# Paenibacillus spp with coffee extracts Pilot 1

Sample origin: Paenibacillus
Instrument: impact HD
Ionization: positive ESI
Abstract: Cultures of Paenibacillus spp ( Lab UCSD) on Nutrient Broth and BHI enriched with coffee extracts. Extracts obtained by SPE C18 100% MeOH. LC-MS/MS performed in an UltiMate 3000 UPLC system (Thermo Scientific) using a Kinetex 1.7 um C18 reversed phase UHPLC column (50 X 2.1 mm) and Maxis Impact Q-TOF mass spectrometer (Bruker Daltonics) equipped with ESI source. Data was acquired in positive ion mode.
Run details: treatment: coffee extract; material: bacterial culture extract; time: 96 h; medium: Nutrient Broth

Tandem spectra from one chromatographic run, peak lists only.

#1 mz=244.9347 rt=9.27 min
184.8620 7
165.0840 9
148.0571 15
125.0564 3
124.0529 100
107.0238 5
104.9561 8
82.9041 4
80.9066 17

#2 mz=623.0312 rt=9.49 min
623.0311 79
602.0259 4
559.0110 4
558.0142 30
541.0049 9
540.0040 100
478.9786 4
477.9824 40
475.9897 22
457.9804 8
455.9816 19
415.9648 16
413.9690 13
393.9622 18
391.9622 4
373.9524 6
353.9410 5
351.9489 9
331.9418 13
329.9456 5
311.9351 4
290.9099 5
289.9281 6
269.9203 5
248.9595 4
238.9197 4
228.9615 8

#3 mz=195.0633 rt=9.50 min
195.0639 8
173.9572 10
168.9515 12
155.9449 15
150.9391 92
149.9425 7
148.9423 6
142.9225 26
138.0343 29
132.9259 100
131.9286 8
130.9301 6
129.9626 4
126.9328 3
123.0091 4
116.9361 7
114.9121 15
113.9146 3
111.9486 17
110.0343 5
108.9221 3
100.9036 3
90.9076 10
83.0182 3
72.8932 31
71.8946 2
70.9137 18
69.9173 2

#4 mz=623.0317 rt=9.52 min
623.0313 76
558.0135 37
541.0074 10
540.0041 100
478.9833 5
477.9837 36
475.9903 21
457.9747 7
455.9821 24
415.9653 13
413.9699 15
395.9581 7
393.9628 26
391.9641 4
373.9553 4
353.9468 4
352.9340 4
351.9472 10
349.9507 4
333.9372 4
331.9418 11
329.9455 4
311.9326 3
291.9224 5
290.9133 5
289.9276 8
287.9328 4
125.9594 4

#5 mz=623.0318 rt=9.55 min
623.0314 75
558.0134 30
541.0059 11
540.0032 100
477.9841 35
475.9884 21
457.9769 7
455.9832 18
416.9494 4
415.9655 16
413.9666 15
395.9574 5
393.9618 24
391.9687 5
373.9514 6
353.9438 7
352.9308 4
351.9492 10
349.9524 4
333.9370 4
331.9405 16
329.9457 5
291.9244 4
290.9127 6
289.9280 8
287.9308 5
269.9192 4
247.9145 3

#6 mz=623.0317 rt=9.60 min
623.0315 75
558.0151 32
541.0057 9
540.0032 100
477.9835 39
475.9893 24
457.9773 6
455.9810 19
415.9651 15
413.9700 15
395.9585 4
393.9613 26
373.9544 4
371.9572 4
353.9437 5
352.9327 3
351.9483 9
349.9515 3
333.9374 4
331.9413 13
329.9460 4
311.9322 4
291.9211 4
290.9118 4
289.9273 8
287.9307 5
274.9142 3
269.9187 5

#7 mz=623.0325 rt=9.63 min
623.0314 80
558.0154 35
541.0057 9
540.0033 100
477.9828 38
475.9891 22
457.9758 7
455.9821 20
416.9489 4
415.9648 16
413.9690 17
395.9586 5
393.9623 22
373.9538 5
353.9439 4
351.9494 11
333.9353 5
331.9418 14
329.9473 4
309.9386 4
291.9244 5
290.9122 4
289.9286 7
287.9314 6
269.9181 4
245.9185 4
125.9579 5

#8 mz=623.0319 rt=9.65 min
623.0316 84
558.0131 31
541.0079 8
540.0032 100
477.9844 42
475.9888 25
457.9781 7
455.9815 20
415.9641 12
413.9686 16
395.9566 4
393.9624 24
373.9542 5
353.9452 4
352.9336 4
351.9486 9
349.9541 4
333.9356 5
331.9413 13
311.9340 4
291.9239 4
290.9125 6
289.9274 9
287.9309 5
274.9161 4
269.9190 5
125.9587 4

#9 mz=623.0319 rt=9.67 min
623.0311 69
558.0150 34
541.0057 7
540.0027 100
477.9843 43
475.9890 24
457.9767 7
455.9821 20
415.9649 13
413.9685 17
395.9567 4
393.9619 27
391.9642 5
353.9457 5
351.9491 10
349.9547 5
333.9382 6
331.9404 15
329.9452 5
311.9327 5
309.9368 4
291.9262 5
290.9124 6
289.9273 8
287.9319 4
274.9155 4
269.9201 5
125.9585 4

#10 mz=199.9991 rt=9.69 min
152.9772 7
152.9412 2
150.9387 4
134.9643 19
132.9252 3
118.9331 2
116.9506 38
98.9372 100
72.8933 2
71.9086 2

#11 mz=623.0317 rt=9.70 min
623.0311 72
558.0148 35
541.0065 9
540.0034 100
478.9805 4
477.9846 40
475.9893 23
457.9787 8
455.9813 21
415.9648 13
413.9689 15
395.9594 5
393.9624 29
373.9551 4
353.9438 6
352.9350 4
351.9495 10
349.9516 4
331.9411 15
329.9438 5
311.9333 4
291.9242 5
290.9124 5
289.9279 8
287.9310 5
274.9157 4
269.9199 4
125.9583 6

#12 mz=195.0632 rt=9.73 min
195.0629 11
173.9576 11
168.9516 10
155.9449 11
150.9388 93
148.9427 9
142.9230 26
140.9274 2
138.0344 46
132.9257 100
130.9309 10
129.9621 5
123.0080 7
114.9123 14
111.9480 11
110.0347 10
109.0034 2
108.9218 3
100.9062 3
90.9078 12
88.9286 5
83.0184 3
72.8936 37
70.9140 18
70.8980 3

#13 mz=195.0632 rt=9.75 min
195.0629 10
173.9578 9
168.9515 13
155.9450 15
150.9388 91
148.9439 6
142.9230 23
139.0373 2
138.0343 49
132.9261 100
130.9304 8
129.9623 6
123.0085 8
114.9127 13
111.9485 12
110.0350 14
109.0041 3
108.9211 2
100.9049 4
98.0206 2
90.9079 14
88.9290 4
83.0196 6
72.8934 35
70.9140 16
70.0209 2

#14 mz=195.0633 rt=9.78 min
195.0636 17
173.9579 9
168.9521 12
155.9450 12
150.9390 100
148.9429 9
142.9229 32
139.0368 3
138.0347 71
132.9255 98
130.9314 7
129.9613 3
123.0081 13
116.9373 2
114.9123 13
111.9485 9
110.0353 18
109.0036 3
108.9216 3
100.9051 3
98.0225 3
90.9079 13
88.9283 4
83.0191 5
72.8935 43
70.9137 21
70.8972 3
70.0214 3

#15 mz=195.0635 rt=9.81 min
195.0632 17
173.9585 10
168.9516 11
155.9449 12
154.0450 4
153.9495 3
150.9388 83
148.9432 9
142.9231 28
139.0383 3
138.0348 75
132.9259 100
130.9302 8
129.9615 4
123.0084 13
114.9124 14
111.9481 11
110.0348 21
109.0031 4
108.9216 2
100.9052 4
98.0215 2
90.9081 13
88.9286 4
83.0194 7
72.8937 36
70.9136 20
70.0206 2

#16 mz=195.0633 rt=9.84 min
195.0636 24
173.9569 8
168.9519 11
155.9449 12
154.0435 6
150.9389 95
148.9439 8
142.9227 29
139.0366 3
138.0346 90
132.9259 100
130.9294 8
129.9626 4
123.0088 18
114.9123 16
111.9484 12
110.0357 26
109.0029 4
100.9052 4
98.9368 4
98.0222 3
90.9078 16
88.9282 4
83.0188 9
72.8932 36
70.9141 21
70.0218 4
69.0002 4
